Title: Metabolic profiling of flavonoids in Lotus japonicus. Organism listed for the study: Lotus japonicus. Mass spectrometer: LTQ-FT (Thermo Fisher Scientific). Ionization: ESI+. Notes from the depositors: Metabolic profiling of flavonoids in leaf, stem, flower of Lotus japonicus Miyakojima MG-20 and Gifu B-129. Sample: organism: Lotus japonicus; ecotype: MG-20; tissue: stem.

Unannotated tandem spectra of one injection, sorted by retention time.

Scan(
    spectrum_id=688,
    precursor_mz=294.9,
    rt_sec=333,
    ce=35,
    productMz=[226.9, 249.0, 250.2],
    int=[999, 791, 69]
)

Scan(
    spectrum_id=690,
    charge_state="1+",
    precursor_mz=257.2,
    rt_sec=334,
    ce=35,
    productMz=[112.9, 114.9, 173.3, 189.1, 196.9, 198.8, 200.2, 210.9, 211.9, 213.3, 214.2, 215.0, 215.8, 216.8],
    int=[698, 777, 108, 114, 315, 594, 190, 307, 302, 999, 329, 515, 270, 288]
)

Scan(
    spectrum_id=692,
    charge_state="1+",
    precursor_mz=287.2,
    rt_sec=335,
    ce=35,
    productMz=[217.9, 219.0, 240.9],
    int=[107, 999, 120]
)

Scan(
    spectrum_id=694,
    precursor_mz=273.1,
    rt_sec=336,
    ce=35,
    productMz=[90.9, 98.9, 114.9, 154.0, 173.3, 204.8, 213.1, 227.2, 271.2, 273.4],
    int=[79, 74, 66, 102, 58, 134, 97, 80, 999, 276]
)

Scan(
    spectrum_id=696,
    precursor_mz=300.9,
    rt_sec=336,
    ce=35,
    productMz=[232.8, 254.8],
    int=[999, 66]
)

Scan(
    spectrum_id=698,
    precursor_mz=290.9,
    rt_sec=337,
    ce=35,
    productMz=[222.8, 232.9, 245.0],
    int=[999, 112, 47]
)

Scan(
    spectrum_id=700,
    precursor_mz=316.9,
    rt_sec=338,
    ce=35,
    productMz=[233.0, 248.8, 270.8],
    int=[51, 999, 67]
)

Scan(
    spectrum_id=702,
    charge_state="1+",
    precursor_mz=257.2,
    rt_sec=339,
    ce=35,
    productMz=[112.8, 114.9, 116.9, 196.9, 199.0, 200.6, 213.3],
    int=[865, 999, 53, 116, 259, 56, 70]
)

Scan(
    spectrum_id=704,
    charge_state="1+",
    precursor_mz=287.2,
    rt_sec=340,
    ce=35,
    productMz=[107.0, 112.9, 159.0, 176.1, 216.7, 218.9, 229.1, 241.0, 269.0],
    int=[66, 265, 53, 42, 52, 999, 288, 129, 77]
)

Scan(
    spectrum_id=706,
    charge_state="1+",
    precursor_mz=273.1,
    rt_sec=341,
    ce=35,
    productMz=[112.9, 114.9, 170.2, 175.1, 191.0, 205.0, 216.1, 226.2, 227.3, 237.2, 255.1, 271.3],
    int=[999, 920, 185, 96, 51, 54, 378, 161, 57, 222, 69, 607]
)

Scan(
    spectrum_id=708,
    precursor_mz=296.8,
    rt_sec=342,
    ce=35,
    productMz=[112.9, 228.8, 238.8],
    int=[425, 999, 347]
)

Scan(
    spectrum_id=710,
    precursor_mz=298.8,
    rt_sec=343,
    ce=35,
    productMz=[112.9, 114.9, 230.8, 238.9, 240.9],
    int=[238, 174, 999, 89, 221]
)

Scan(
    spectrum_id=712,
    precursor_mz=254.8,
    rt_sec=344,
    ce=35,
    productMz=[112.9],
    int=[999]
)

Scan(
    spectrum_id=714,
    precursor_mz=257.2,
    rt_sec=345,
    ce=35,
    productMz=[112.9, 114.9, 117.0, 182.0, 210.9],
    int=[699, 999, 52, 57, 59]
)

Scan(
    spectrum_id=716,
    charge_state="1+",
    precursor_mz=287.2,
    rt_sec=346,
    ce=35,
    productMz=[107.0, 143.9, 150.1, 151.0, 189.2, 210.2, 211.2, 213.2, 219.1, 225.2, 241.1, 248.1, 250.1, 269.0],
    int=[325, 235, 293, 208, 153, 842, 999, 214, 683, 283, 168, 308, 355, 680]
)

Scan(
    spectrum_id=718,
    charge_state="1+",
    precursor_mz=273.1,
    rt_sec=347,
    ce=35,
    productMz=[113.0, 114.9, 136.1, 195.9, 200.4, 201.2, 203.0, 213.0, 216.0, 226.0, 226.9, 228.1, 234.1, 236.2],
    int=[972, 999, 58, 232, 64, 321, 73, 70, 994, 135, 90, 570, 203, 76]
)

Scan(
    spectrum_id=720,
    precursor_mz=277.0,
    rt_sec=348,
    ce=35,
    productMz=[193.0, 209.0, 258.3, 259.1],
    int=[999, 956, 52, 61]
)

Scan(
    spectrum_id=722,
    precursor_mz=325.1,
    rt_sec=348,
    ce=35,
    productMz=[192.9],
    int=[999]
)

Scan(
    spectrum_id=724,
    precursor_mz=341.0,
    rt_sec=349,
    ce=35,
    productMz=[209.0],
    int=[999]
)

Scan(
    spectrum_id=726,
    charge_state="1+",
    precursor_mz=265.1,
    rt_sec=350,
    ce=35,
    productMz=[133.0],
    int=[999]
)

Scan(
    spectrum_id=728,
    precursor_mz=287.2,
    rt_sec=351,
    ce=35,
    productMz=[155.0, 269.2],
    int=[999, 108]
)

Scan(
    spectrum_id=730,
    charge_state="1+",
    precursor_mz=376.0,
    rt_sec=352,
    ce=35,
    productMz=[307.9, 308.9],
    int=[999, 112]
)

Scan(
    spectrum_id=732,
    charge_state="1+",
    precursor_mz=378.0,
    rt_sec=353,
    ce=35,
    productMz=[209.0, 308.0, 309.1, 310.0, 310.9],
    int=[43, 65, 210, 999, 134]
)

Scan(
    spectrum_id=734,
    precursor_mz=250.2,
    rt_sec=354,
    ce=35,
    productMz=[101.0, 115.0, 117.0, 173.0, 174.0, 175.0, 231.1],
    int=[54, 300, 119, 999, 103, 84, 43]
)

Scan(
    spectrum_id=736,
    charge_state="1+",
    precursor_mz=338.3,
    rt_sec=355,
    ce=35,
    productMz=[193.1, 206.1, 207.1, 249.0, 250.0],
    int=[68, 90, 63, 999, 43]
)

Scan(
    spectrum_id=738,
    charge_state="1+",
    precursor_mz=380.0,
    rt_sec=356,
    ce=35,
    productMz=[248.1, 310.0, 311.0, 312.0, 313.0],
    int=[120, 264, 407, 999, 117]
)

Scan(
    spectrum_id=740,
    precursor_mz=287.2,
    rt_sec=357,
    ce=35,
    productMz=[104.0, 144.1, 155.1, 158.9, 198.1, 206.2, 206.9, 225.2, 226.1, 250.1, 251.0, 252.9, 268.9, 270.0],
    int=[999, 91, 189, 134, 51, 60, 176, 111, 224, 61, 82, 52, 886, 100]
)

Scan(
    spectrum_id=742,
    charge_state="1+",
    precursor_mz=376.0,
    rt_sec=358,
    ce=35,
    productMz=[308.0, 309.0],
    int=[999, 111]
)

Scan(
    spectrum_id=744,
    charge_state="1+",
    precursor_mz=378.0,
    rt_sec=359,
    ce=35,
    productMz=[308.0, 309.2, 310.0, 311.1],
    int=[55, 248, 999, 135]
)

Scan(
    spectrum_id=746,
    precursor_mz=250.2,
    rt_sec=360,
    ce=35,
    productMz=[101.1, 114.9, 117.1, 173.0, 174.0, 175.0, 231.0],
    int=[48, 307, 119, 999, 113, 82, 76]
)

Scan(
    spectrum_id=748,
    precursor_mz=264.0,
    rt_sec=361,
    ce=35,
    productMz=[128.1, 129.2, 134.1, 166.0, 167.2, 173.1, 184.0, 185.2, 205.0, 211.2, 217.3, 245.2, 247.1],
    int=[140, 71, 66, 436, 47, 63, 999, 70, 209, 44, 40, 159, 176]
)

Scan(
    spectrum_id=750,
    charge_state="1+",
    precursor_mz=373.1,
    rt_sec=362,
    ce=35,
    productMz=[146.1, 147.2, 148.1, 282.2, 283.1, 292.0, 292.7, 293.8],
    int=[835, 49, 171, 208, 43, 124, 999, 77]
)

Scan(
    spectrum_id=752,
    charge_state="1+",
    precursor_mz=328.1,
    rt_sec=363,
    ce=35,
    productMz=[130.0, 148.0, 225.2, 230.3, 237.2, 238.1, 250.9, 253.0, 283.2, 284.1, 310.1, 311.1],
    int=[58, 973, 47, 62, 92, 84, 91, 69, 85, 69, 999, 189]
)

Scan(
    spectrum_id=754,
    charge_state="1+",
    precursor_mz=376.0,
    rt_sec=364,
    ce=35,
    productMz=[307.9, 308.9],
    int=[999, 138]
)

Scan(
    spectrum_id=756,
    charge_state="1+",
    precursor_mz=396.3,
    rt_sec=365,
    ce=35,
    productMz=[130.0, 148.1, 248.2, 249.1, 304.9, 305.9],
    int=[99, 999, 50, 496, 125, 44]
)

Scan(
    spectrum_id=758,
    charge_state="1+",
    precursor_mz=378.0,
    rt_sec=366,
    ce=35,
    productMz=[308.1, 309.2, 310.0, 310.9],
    int=[53, 234, 999, 115]
)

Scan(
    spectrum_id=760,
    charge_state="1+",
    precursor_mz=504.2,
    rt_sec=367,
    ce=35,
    productMz=[148.0, 356.0, 357.0, 375.8],
    int=[999, 56, 139, 124]
)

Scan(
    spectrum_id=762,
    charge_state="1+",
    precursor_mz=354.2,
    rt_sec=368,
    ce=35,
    productMz=[130.1, 148.1, 207.0],
    int=[112, 999, 76]
)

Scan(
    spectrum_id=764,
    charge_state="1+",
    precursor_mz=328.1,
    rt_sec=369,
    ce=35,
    productMz=[129.1, 130.1, 148.1, 230.0, 230.8, 237.3, 238.1, 250.9, 253.0, 283.0, 284.0, 310.1, 311.1, 317.9],
    int=[47, 95, 999, 248, 61, 79, 59, 138, 57, 143, 267, 365, 85, 64]
)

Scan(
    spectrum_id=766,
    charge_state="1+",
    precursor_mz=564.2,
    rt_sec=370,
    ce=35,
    productMz=[254.9, 324.8, 416.7],
    int=[999, 48, 477]
)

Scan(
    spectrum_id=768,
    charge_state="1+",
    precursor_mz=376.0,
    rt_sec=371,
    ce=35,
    productMz=[308.0, 309.0],
    int=[999, 125]
)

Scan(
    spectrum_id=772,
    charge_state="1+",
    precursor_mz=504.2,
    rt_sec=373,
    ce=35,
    productMz=[148.1, 375.8, 399.0, 406.3],
    int=[999, 78, 60, 51]
)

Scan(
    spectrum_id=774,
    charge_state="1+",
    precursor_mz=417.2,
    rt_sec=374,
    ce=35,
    productMz=[162.9, 255.0, 319.2, 324.7, 326.0, 326.9],
    int=[112, 999, 88, 80, 50, 55]
)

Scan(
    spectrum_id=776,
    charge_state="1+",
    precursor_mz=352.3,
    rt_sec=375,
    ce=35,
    productMz=[104.0, 118.2, 146.1, 189.1, 249.2],
    int=[999, 57, 192, 78, 135]
)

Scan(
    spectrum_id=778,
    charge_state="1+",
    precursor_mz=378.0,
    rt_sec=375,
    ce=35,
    productMz=[288.2, 308.0, 309.0, 310.0, 311.0],
    int=[43, 45, 141, 999, 121]
)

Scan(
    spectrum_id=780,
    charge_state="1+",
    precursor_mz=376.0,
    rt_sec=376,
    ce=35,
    productMz=[307.9, 308.9],
    int=[999, 138]
)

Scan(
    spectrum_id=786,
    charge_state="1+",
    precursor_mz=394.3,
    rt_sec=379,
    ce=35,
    productMz=[146.1, 297.2, 303.2, 304.2],
    int=[999, 156, 82, 96]
)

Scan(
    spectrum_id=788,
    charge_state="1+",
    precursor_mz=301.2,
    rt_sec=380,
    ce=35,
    productMz=[196.2, 201.2, 214.2, 240.2, 241.2, 257.2, 258.2, 259.2],
    int=[195, 44, 87, 999, 146, 476, 419, 51]
)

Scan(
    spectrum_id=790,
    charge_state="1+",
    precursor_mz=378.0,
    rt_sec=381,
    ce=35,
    productMz=[309.1, 310.0, 311.1],
    int=[176, 999, 91]
)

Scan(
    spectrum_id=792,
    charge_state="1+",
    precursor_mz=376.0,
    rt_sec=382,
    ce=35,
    productMz=[308.0, 308.9],
    int=[999, 122]
)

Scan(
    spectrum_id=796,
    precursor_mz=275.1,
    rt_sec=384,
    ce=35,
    productMz=[95.0, 113.1, 114.1],
    int=[128, 999, 80]
)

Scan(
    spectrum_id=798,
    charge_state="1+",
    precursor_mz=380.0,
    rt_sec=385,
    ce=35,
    productMz=[281.9, 288.6, 289.8, 310.1, 311.1, 312.0, 313.0],
    int=[43, 66, 76, 140, 495, 999, 128]
)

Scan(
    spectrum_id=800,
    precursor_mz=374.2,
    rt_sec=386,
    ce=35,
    productMz=[195.0, 356.7],
    int=[566, 999]
)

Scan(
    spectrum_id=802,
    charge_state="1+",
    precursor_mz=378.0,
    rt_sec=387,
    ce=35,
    productMz=[288.1, 308.0, 309.1, 309.9, 310.9],
    int=[45, 47, 241, 999, 142]
)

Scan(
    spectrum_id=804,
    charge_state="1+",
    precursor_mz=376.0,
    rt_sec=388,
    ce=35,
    productMz=[308.0, 309.0],
    int=[999, 130]
)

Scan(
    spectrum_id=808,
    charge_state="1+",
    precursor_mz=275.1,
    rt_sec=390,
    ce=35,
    productMz=[95.0, 113.1, 114.0],
    int=[119, 999, 77]
)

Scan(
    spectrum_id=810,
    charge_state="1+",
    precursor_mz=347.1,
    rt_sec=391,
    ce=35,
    productMz=[187.0, 205.1, 206.1, 222.9, 287.1],
    int=[222, 999, 76, 90, 65]
)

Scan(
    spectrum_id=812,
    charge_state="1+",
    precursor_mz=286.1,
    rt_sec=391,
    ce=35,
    productMz=[143.1, 251.0, 268.9],
    int=[56, 999, 959]
)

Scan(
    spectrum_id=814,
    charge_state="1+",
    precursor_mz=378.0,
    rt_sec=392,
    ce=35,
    productMz=[235.3, 308.2, 309.2, 310.0, 311.0, 330.9],
    int=[114, 57, 201, 999, 117, 83]
)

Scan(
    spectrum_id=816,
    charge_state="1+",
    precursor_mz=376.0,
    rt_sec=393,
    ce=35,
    productMz=[307.9, 308.9, 331.0],
    int=[999, 125, 44]
)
